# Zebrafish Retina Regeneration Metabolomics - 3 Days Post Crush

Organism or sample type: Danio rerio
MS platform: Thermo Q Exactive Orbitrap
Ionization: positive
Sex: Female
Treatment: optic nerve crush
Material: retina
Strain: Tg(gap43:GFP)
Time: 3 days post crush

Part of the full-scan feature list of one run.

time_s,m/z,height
319,151.096,2.9e5
319,269.107,2.6e5
319,87.724,2.6e5
319,288.289,2.0e5
319,107.048,2.0e5
319,291.216,1.8e5
319,87.725,1.7e5
319,168.077,1.7e5
319,247.226,1.6e5
319,279.093,1.5e5
320,166.951,2.7e6
320,334.873,8.0e5
320,168.949,4.6e5
320,250.912,3.4e5
320,87.726,1.9e5
320,81.044,1.7e5
320,263.096,1.7e5
321,256.094,3.8e5
321,225.970,3.6e5
321,104.053,3.3e5
321,586.757,2.6e5
321,160.108,2.4e5
322,150.058,2.7e6
322,259.166,8.5e5
322,133.032,6.3e5
322,84.912,5.9e5
322,155.075,4.5e5
322,241.129,3.9e5
322,247.057,2.4e5
322,86.909,1.9e5
323,542.731,1.8e6
323,458.769,1.4e6
323,626.692,4.7e5
323,880.574,2.7e5
323,878.576,2.6e5
323,248.150,1.7e5
324,259.155,2.3e6
324,138.091,1.3e6
324,710.653,3.7e5
324,794.615,3.5e5
